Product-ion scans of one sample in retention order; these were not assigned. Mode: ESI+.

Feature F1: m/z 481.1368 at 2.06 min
151.0380;0.54 152.0377;0.14 195.0249;0.20 253.0655;0.21 261.0403;0.23 261.9701;0.14 297.0621;0.55 312.0043;0.20 313.0702;0.17 319.0766;0.16 343.0808;0.39 361.0820;0.21 385.0939;0.14 397.1027;0.13 438.9568;0.15 445.1180;0.47 463.1191;1.00 464.1255;0.22.

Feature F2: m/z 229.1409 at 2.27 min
115.9679;0.09 146.9598;0.07 155.9780;0.05 159.9700;0.17 168.1115;0.04 174.0503;0.06 229.1416;1.00.

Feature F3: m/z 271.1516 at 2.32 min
85.0306;0.02 145.0279;0.01 147.0424;0.03 182.9630;0.02 210.9013;0.02 219.0204;0.06 246.0004;0.01 250.9431;0.02 255.0087;0.02 267.1344;0.03 268.9777;0.04 271.1515;1.00.

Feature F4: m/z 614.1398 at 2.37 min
129.0549;0.23 183.9677;0.15 201.0063;0.12 287.0558;1.00 303.0523;0.22 303.0859;0.21 343.0046;0.17 346.0203;0.31 361.0333;0.24 365.0706;0.17 373.0342;0.16 379.0251;0.33 413.1227;0.18 429.0757;0.14 449.1071;0.39 515.5613;0.14 595.1561;0.23 614.1445;0.26.

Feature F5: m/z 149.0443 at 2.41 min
75.0237;0.19 97.0115;0.43 115.0016;0.31 133.0148;1.00 149.0448;0.83.

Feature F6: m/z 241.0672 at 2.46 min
93.0649;0.06 99.0421;0.08 116.9882;0.05 157.0573;0.09 159.0647;0.09 160.9902;0.06 161.0095;0.05 162.0057;0.06 181.0493;0.15 198.0345;0.06 200.9982;0.06 209.0472;0.06 211.9702;0.08 220.0306;0.08 222.2166;0.05 229.0368;0.17 231.0096;0.05 241.0679;1.00.

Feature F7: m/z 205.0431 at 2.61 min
93.0662;0.13 105.0679;0.38 115.0756;0.12 144.9720;0.12 147.0457;0.13 158.9932;0.15 160.9855;0.21 162.0242;0.16 171.0463;0.40 173.0098;0.38 176.0199;0.13 181.9451;0.16 182.0154;0.12 183.0862;0.15 192.9892;0.16 200.8751;0.12 203.1317;0.21 205.0438;1.00.

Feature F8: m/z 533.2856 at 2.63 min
147.0431;0.04 149.0919;0.03 160.0747;0.04 177.0552;0.19 198.0907;0.02 277.0383;0.02 299.0904;0.03 303.0450;0.03 306.0519;0.02 332.0113;0.02 343.1549;0.03 361.8201;0.03 463.1697;0.02 509.5079;0.02 518.9185;0.02 522.0089;0.03 530.5059;0.02 533.2885;1.00.

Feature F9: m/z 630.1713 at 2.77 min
85.0302;0.10 129.0553;0.18 147.0661;0.12 153.0160;0.33 177.0558;0.12 303.0857;1.00 304.0892;0.19 331.0981;0.16 341.0299;0.16 345.0999;0.08 359.0470;0.08 377.0561;0.39 395.0630;0.21 419.0623;0.07 449.1451;0.30 465.1382;0.14 476.1152;0.79 630.1710;0.98.

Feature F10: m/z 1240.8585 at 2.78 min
153.0188;0.05 177.0529;0.06 303.0847;0.58 304.0883;0.08 345.0943;0.04 377.0546;0.09 431.1383;0.05 449.1465;0.11 465.1342;0.08 476.1163;0.05 611.1965;0.20 612.2048;0.08 633.1807;1.00 634.1835;0.28 635.1905;0.06 667.1552;0.11 668.1504;0.05 935.2665;0.06.

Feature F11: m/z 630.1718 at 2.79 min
85.0285;0.19 129.0525;0.15 153.0188;0.34 177.0562;0.21 303.0864;0.95 304.0900;0.22 326.0056;0.09 331.1051;0.12 344.0220;0.09 377.0584;0.28 378.0608;0.10 395.0595;0.11 449.1382;0.34 450.1474;0.11 465.1373;0.25 476.1175;0.54 483.1137;0.09 630.1714;1.00.

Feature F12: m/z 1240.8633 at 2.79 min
303.0870;0.48 304.0960;0.08 325.0714;0.05 341.0326;0.04 377.0525;0.05 413.1038;0.05 449.1392;0.05 476.1141;0.08 483.1153;0.06 521.0934;0.04 611.1981;0.18 612.1927;0.05 631.1803;0.05 633.1826;1.00 634.1816;0.27 635.1719;0.06 667.1578;0.09 685.1594;0.08.

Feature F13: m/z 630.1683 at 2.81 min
85.0324;0.15 129.0548;0.22 137.0595;0.20 147.0442;0.09 153.0153;0.11 177.0548;0.13 286.0457;0.11 301.0727;0.27 303.0873;1.00 323.0540;0.19 377.0581;0.17 378.0583;0.11 449.1500;0.14 467.1322;0.09 476.1160;0.14 521.0922;0.10 609.1837;0.11 630.1679;0.23.

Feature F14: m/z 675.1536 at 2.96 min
164.0522;0.14 177.0571;0.27 192.8901;0.16 267.0773;0.10 312.0637;0.22 347.0669;0.11 353.0296;0.09 368.0498;0.13 383.0123;0.10 409.0865;0.09 423.4050;0.14 431.0019;0.10 483.8801;0.16 541.1284;0.14 546.0704;0.10 560.0676;0.12 637.0565;0.09 675.1599;1.00.

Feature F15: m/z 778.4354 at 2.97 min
159.0929;0.02 194.1233;0.02 212.1416;0.03 237.1339;0.02 254.1619;0.02 298.1689;0.02 309.1959;0.02 333.1927;0.02 334.1891;0.05 383.1948;0.02 473.1095;0.02 592.3577;0.02 690.3673;0.02 734.4152;0.02 750.4448;0.04 761.4075;0.04 762.4008;0.02 778.4348;1.00.

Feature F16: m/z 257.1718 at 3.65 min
132.0965;0.11 153.9254;0.04 162.0924;0.12 257.1718;1.00.

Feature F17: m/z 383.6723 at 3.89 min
148.0065;0.11 149.0134;0.09 177.0553;0.15 189.1088;0.08 196.0978;0.09 209.0648;0.13 228.0592;0.11 253.0338;0.13 289.1218;0.10 308.8199;0.12 309.1238;0.08 313.1395;0.09 313.3703;0.13 322.1400;0.09 369.1780;0.09 374.6897;0.18 374.7181;0.16 383.6711;1.00.

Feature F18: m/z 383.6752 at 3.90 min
184.0086;0.06 218.0757;0.06 229.7560;0.06 230.9455;0.06 239.0396;0.06 246.1317;0.07 247.0413;0.06 262.1011;0.06 287.1173;0.06 294.1208;0.07 325.1552;0.07 328.1435;0.10 351.9907;0.06 354.6727;0.11 359.6649;0.07 368.6637;0.08 374.6691;0.23 383.6765;1.00.

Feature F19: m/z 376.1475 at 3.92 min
130.0658;0.42 131.0739;0.07 138.0222;0.10 170.0562;0.16 177.0972;0.06 192.0119;0.06 201.0065;0.07 222.0907;0.09 225.0924;0.06 293.1340;0.09 316.1247;0.08 317.1271;0.06 327.1349;0.06 344.1272;0.06 347.1074;0.06 372.0998;0.09 374.1509;0.06 376.1487;1.00.

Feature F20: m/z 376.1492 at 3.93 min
130.0654;0.26 177.0078;0.06 182.0544;0.08 183.0306;0.06 184.0214;0.08 199.0487;0.08 224.9892;0.07 225.0519;0.06 240.0791;0.09 266.0829;0.06 268.0353;0.08 294.1106;0.06 315.1010;0.07 348.8636;0.06 360.0770;0.06 362.1440;0.07 374.1537;0.07 376.1463;1.00.

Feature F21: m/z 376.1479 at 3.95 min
127.0425;0.05 130.0615;0.06 163.0480;0.04 166.8927;0.04 167.0244;0.04 230.0246;0.05 238.1019;0.07 247.0142;0.04 249.1719;0.06 274.1011;0.04 275.1052;0.05 299.0453;0.05 305.9118;0.04 312.1140;0.05 319.0610;0.04 352.8726;0.04 374.1597;0.10 376.1489;1.00.

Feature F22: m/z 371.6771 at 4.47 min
173.0760;0.07 230.1084;0.09 240.1029;0.07 262.1006;0.07 271.0603;0.07 271.1261;0.07 275.1267;0.09 277.1234;0.07 292.1343;0.14 326.6646;0.08 335.6701;0.15 340.6584;0.18 343.0748;0.11 349.1711;0.07 349.6603;0.18 349.6892;0.09 362.6715;0.12 371.6750;1.00.

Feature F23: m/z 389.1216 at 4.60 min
183.0269;0.36 204.9306;0.13 222.0022;0.17 240.9050;0.14 263.0483;0.08 263.9040;0.15 273.0357;0.12 287.0497;0.10 288.0535;0.24 296.9174;0.19 297.0811;0.18 313.0648;0.12 315.0792;0.14 336.0821;0.24 344.0468;0.17 359.0746;1.00 360.1187;0.18 374.1057;0.30.

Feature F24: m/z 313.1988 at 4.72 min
101.0928;0.06 123.1268;0.07 182.1173;0.07 216.0572;0.08 252.0188;0.06 270.9331;0.11 275.0204;0.09 279.0794;0.10 281.0858;0.06 282.9553;0.07 288.9492;0.09 290.0266;0.05 291.0857;0.11 292.0302;0.05 294.2676;0.07 304.0896;0.06 309.1886;0.06 313.2010;1.00.

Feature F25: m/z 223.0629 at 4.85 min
111.9857;0.09 112.9909;0.09 141.9638;0.10 150.9335;0.07 181.1577;0.16 190.0222;0.10 190.9986;0.05 208.9977;0.14 210.0054;0.15 223.0626;1.00.

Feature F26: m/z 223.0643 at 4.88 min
139.9217;0.13 139.9612;0.16 155.9636;0.14 159.9671;0.16 190.0462;0.09 196.0103;0.13 198.9886;0.14 207.0310;0.14 209.0211;0.19 223.0608;1.00.

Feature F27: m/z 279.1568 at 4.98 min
102.0927;0.06 163.0074;0.07 179.9381;0.07 181.0157;0.06 194.0855;0.05 199.0291;0.06 208.0894;0.09 212.9944;0.07 223.0616;0.04 233.9722;0.09 240.0032;0.06 244.9660;0.07 250.1069;0.06 264.9041;0.05 273.9919;0.07 279.1536;1.00.

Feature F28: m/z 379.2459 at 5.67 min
102.0933;0.08 144.9258;0.07 179.0889;0.06 231.0214;0.07 244.9194;0.07 261.0464;0.10 269.1107;0.06 294.0799;0.06 295.8410;0.10 314.8872;0.07 336.1108;0.11 345.1004;0.10 348.9016;0.07 350.0478;0.10 352.8463;0.12 373.0419;0.07 377.1615;0.07 379.2426;1.00.

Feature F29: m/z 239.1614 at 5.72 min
81.0341;0.10 85.0678;0.10 181.1169;0.11 193.1197;0.08 195.9655;0.08 239.1647;1.00.

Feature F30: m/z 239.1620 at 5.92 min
140.0018;0.06 145.0027;0.07 175.9984;0.10 179.0185;0.04 195.1012;0.07 205.0124;0.08 205.8955;0.05 206.1187;0.08 209.9459;0.05 211.0159;0.07 214.9252;0.06 221.0816;0.08 230.9438;0.08 231.0954;0.08 236.1007;0.04 239.1601;1.00.

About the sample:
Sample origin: Citrus sinensis
Instrument: maXis 4G
Sample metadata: extract: ethanol (100%); material: leaf
Data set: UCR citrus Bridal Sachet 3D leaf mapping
